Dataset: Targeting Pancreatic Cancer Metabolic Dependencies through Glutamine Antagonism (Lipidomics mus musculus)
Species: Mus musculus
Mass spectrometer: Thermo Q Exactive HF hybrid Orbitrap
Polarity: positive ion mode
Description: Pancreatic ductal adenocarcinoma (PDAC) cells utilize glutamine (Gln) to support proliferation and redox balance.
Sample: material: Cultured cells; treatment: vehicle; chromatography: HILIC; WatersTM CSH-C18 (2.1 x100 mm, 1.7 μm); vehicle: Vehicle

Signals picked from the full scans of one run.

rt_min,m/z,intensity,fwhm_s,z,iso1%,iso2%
9.05,703.5236,1.9e4,8,-,-,-
9.05,890.5107,1.6e4,8,-,-,-
9.05,704.1876,1.3e4,9,-,-,-
9.07,784.4627,7.4e4,9,1,45,33
9.07,846.4529,7.1e4,8,1,37,-
9.07,808.5065,7.0e4,9,1,40,-
9.07,727.0058,4.6e4,8,-,-,-
9.07,824.4711,4.4e4,9,1,41,-
9.07,905.5129,3.2e4,16,-,-,-
9.07,802.4907,3.1e4,8,1,48,-
9.07,780.6192,1.6e4,7,-,-,-
9.07,868.4354,1.4e4,9,-,-,-
9.10,896.4602,3.3e4,9,1,24,-
9.10,404.3520,2.4e4,5,-,-,-
9.10,827.4550,1.9e4,8,1,37,-
9.10,797.9723,1.5e4,5,-,-,-
9.10,420.2784,1.4e4,15,-,-,-
9.12,626.2155,1.6e4,9,-,-,-
9.14,912.5959,1.6e4,11,1,57,-
9.14,564.4291,1.3e4,25,-,-,-
9.16,688.5281,5.2e4,12,1,52,-
9.16,728.5244,4.4e4,8,-,-,-
9.16,742.5381,2.3e4,17,1,58,-
9.16,895.5693,2.2e4,9,1,38,-
9.16,895.5306,1.8e4,9,1,52,-
9.16,613.5194,1.4e4,9,1,55,-
9.18,890.5754,2.7e4,9,1,68,-
9.21,902.5756,1.3e5,8,1,49,20
9.21,907.5310,7.5e4,8,1,51,15
9.21,625.5194,6.1e4,8,1,36,-
9.21,929.5126,3.6e4,8,1,50,-
9.21,885.5494,3.3e4,8,1,52,18
9.23,776.5203,6.2e4,9,1,45,-
9.23,764.5609,3.3e4,7,1,51,-
9.23,861.4985,1.4e4,8,-,-,-
9.25,852.5597,3.1e4,13,1,47,-
9.25,570.5473,1.5e4,9,-,-,-
9.27,794.5334,2.8e4,8,-,-,-
9.27,795.5367,2.5e4,8,1,34,-
9.27,786.5277,2.2e4,18,-,-,-
9.27,847.6038,2.0e4,7,1,47,-
9.31,738.5642,8.7e4,8,1,43,13
9.31,723.5415,8.3e4,9,1,38,-
9.31,760.5468,1.8e4,6,-,-,-
9.34,793.4967,1.5e4,9,1,66,-
9.36,878.5754,1.0e5,9,1,54,17
9.36,883.5307,6.9e4,9,1,51,15
9.36,601.5192,6.5e4,8,1,41,-
9.36,905.5124,3.7e4,8,1,54,-
9.36,766.5596,3.3e4,8,1,44,-
9.36,861.5487,2.7e4,8,1,65,-
9.36,771.5152,2.2e4,9,1,49,-
9.36,749.5324,2.1e4,8,1,50,-
9.36,714.5435,2.0e4,12,1,53,-
9.36,550.2175,1.4e4,139,-,-,-
9.38,850.4867,4.1e4,9,1,55,-
9.38,563.5032,1.9e4,12,1,35,-
9.38,853.4701,1.7e4,11,-,-,-
9.38,845.5155,1.7e4,9,-,-,-
9.40,810.4785,7.7e4,8,-,-,-
9.40,768.4934,7.5e4,8,1,51,15
9.40,872.4687,7.2e4,9,1,51,-
9.40,834.5232,7.0e4,9,1,37,12
9.40,788.5914,6.5e4,8,1,44,-
9.40,753.0212,3.7e4,8,-,-,-
9.40,828.5055,3.1e4,8,-,-,-
9.40,676.5274,2.9e4,16,1,33,-
9.40,895.4559,2.9e4,8,1,67,-
9.40,729.5399,2.1e4,7,-,-,-
9.40,840.5589,2.0e4,9,-,-,-
9.40,919.5006,1.5e4,7,-,-,-
9.40,429.0887,1.5e4,180,-,-,-
9.40,730.8910,1.4e4,8,-,-,-
9.40,831.4804,1.4e4,8,-,-,-
9.40,526.4314,1.3e4,94,-,-,-
9.40,643.4312,1.3e4,11,-,-,-
9.43,638.4757,3.8e4,12,1,49,-
9.43,728.5250,3.0e4,8,1,26,-
9.43,922.4748,2.4e4,9,1,30,-
9.43,523.4719,2.4e4,12,-,-,-
9.43,831.5725,1.7e4,16,-,-,-
9.43,739.5115,1.5e4,9,2,94,-
9.45,383.3305,3.0e4,8,1,29,-
9.45,810.5275,2.3e4,8,1,49,-
9.47,762.5063,9.3e4,8,1,51,12
9.47,514.5345,3.8e4,9,1,39,-
9.47,612.5712,3.7e4,9,1,43,-
9.47,784.4877,2.0e4,7,1,55,-
9.49,777.5384,1.5e4,5,-,-,-
9.49,686.1825,1.4e4,18,1,64,-
9.49,508.4724,1.3e4,5,-,-,-
9.51,755.5565,4.0e4,8,-,-,-
9.51,530.4541,2.2e4,8,-,-,-
9.51,852.5596,1.4e4,5,1,67,-
9.53,699.5411,5.1e4,9,1,39,-
9.53,760.5120,2.6e4,9,-,-,-
9.53,830.5690,2.5e4,15,-,-,-
9.53,887.5138,1.7e4,9,1,55,-
9.56,802.5355,9.7e4,8,1,53,17
9.56,917.5120,1.5e4,8,1,55,-
9.58,692.5226,1.2e5,10,1,43,18
9.58,890.5752,5.9e4,8,1,42,-
9.58,613.5189,2.4e4,9,1,54,-
9.58,618.5127,1.9e4,54,1,44,-
9.58,873.5492,1.5e4,7,1,78,-
9.60,589.4608,1.5e5,55,1,32,6
9.60,904.5909,1.0e5,10,1,59,21
9.60,553.3896,9.2e4,58,1,35,6
9.60,909.5463,6.2e4,8,1,57,15
9.60,627.5348,4.8e4,10,1,54,-
9.60,931.5280,3.5e4,10,1,45,-
9.60,786.5280,3.3e4,14,1,48,-
9.60,895.5308,3.2e4,9,1,45,18
9.60,887.5645,3.1e4,9,1,47,-
9.60,672.5412,1.3e4,8,-,-,-
9.62,531.4077,2.0e5,63,1,34,-
9.62,862.5804,3.9e4,7,1,53,-
9.62,866.5751,3.0e4,9,1,49,-
9.62,808.6059,2.3e4,9,1,38,-
9.62,716.5231,2.3e4,10,-,-,-
9.62,589.5188,2.1e4,13,1,48,-
9.62,569.3637,1.7e4,45,1,27,-
9.62,871.5305,1.6e4,13,1,54,-
9.62,702.5428,1.3e4,9,1,57,-
9.64,845.5540,1.0e5,8,1,55,16
9.64,867.5360,5.8e4,8,1,59,15
9.64,585.5241,5.6e4,8,1,44,-
9.64,889.5180,3.2e4,8,1,52,-
9.64,748.5123,3.2e4,10,1,43,-
9.64,626.2157,2.0e4,39,1,60,39
9.64,843.5357,1.9e4,12,1,45,-
9.64,561.5241,1.7e4,10,1,47,-
9.67,465.4413,1.0e5,7,1,26,-
9.67,523.4946,3.6e4,7,1,41,-
9.67,821.5536,3.5e4,10,1,50,17
9.67,828.5516,1.7e4,8,1,68,-
9.69,792.5751,1.8e5,9,1,46,11
9.69,806.5695,1.5e5,8,1,49,11
9.69,797.5303,1.2e5,13,1,51,15
9.69,775.5484,7.7e4,13,1,49,12
9.69,819.5123,6.6e4,16,1,49,14
9.69,904.4902,1.9e4,9,1,49,-
9.69,757.5383,1.8e4,9,1,39,-
9.71,664.4916,1.3e5,13,1,43,10
9.71,669.4468,3.8e4,14,1,51,-
9.71,662.4757,3.3e4,9,1,47,-
9.71,856.5847,1.7e4,9,1,46,-
9.73,708.5540,6.6e4,8,1,40,10
9.73,764.5798,5.4e4,9,1,44,16
9.73,549.4876,4.7e4,13,1,37,-
9.75,691.4285,2.5e4,14,1,42,-
9.77,714.5436,3.4e4,10,1,42,-
9.77,812.5437,2.1e4,17,1,59,-
9.79,720.5179,3.4e4,9,1,60,-
9.79,774.5282,2.0e4,14,-,-,-
9.79,742.4993,1.3e4,8,-,-,-
9.82,888.5961,1.7e5,10,1,53,15
9.82,611.5399,1.6e5,10,1,44,11
9.82,915.5334,1.1e5,10,1,51,16
9.82,688.5280,5.1e4,13,1,41,10
9.82,1013.5010,1.6e4,10,1,60,-
9.84,1000.5111,3.3e4,10,1,58,-
9.84,909.5177,1.5e4,10,1,45,-
9.84,973.4917,1.3e4,9,-,-,-
9.86,703.5751,1.5e5,14,1,42,11
9.86,725.5571,3.9e4,14,1,42,-
9.86,712.4913,2.8e4,8,-,-,-
9.86,564.4291,1.6e4,33,-,-,-
9.88,742.5386,3.0e4,10,1,51,-
9.90,711.5414,1.3e5,8,1,42,10
9.90,796.5194,2.1e4,9,-,-,-
9.93,718.5383,1.3e5,14,1,39,-
9.93,850.2514,4.8e4,8,1,76,67
9.93,878.5757,4.7e4,8,1,50,16
9.93,662.5122,4.1e4,8,1,41,-
9.93,897.5854,2.9e4,10,1,53,20
9.93,891.2781,2.5e4,8,1,78,71
9.93,883.5307,2.5e4,9,-,-,-
9.93,914.6116,1.8e4,12,1,66,-
9.93,861.5488,1.6e4,9,-,-,-
9.95,555.8896,9.2e4,5,-,-,-
9.95,597.9367,7.8e4,5,-,-,-
9.95,578.9056,4.5e4,5,-,-,-
9.95,601.5193,2.8e4,9,-,-,-
9.95,537.9153,2.6e4,5,-,-,-
9.95,554.9059,2.4e4,9,-,-,-
9.95,593.9060,2.2e4,9,-,-,-
9.95,553.8941,1.9e4,5,-,-,-
9.95,919.5675,1.7e4,12,1,63,-
9.95,619.9188,1.4e4,20,-,-,-
9.97,814.5954,4.0e4,8,1,49,-
9.97,734.5695,2.8e4,9,1,40,-
9.97,863.5134,1.4e4,17,-,-,-
9.99,690.5077,1.1e5,12,1,40,-
9.99,695.4624,3.6e4,16,1,48,-
9.99,720.5406,1.9e4,12,1,55,-
9.99,721.5855,1.4e4,9,-,-,-
10.01,575.5032,3.3e4,12,1,38,-
10.01,717.4442,2.4e4,12,1,37,-
10.03,764.5591,9.3e4,8,1,48,12
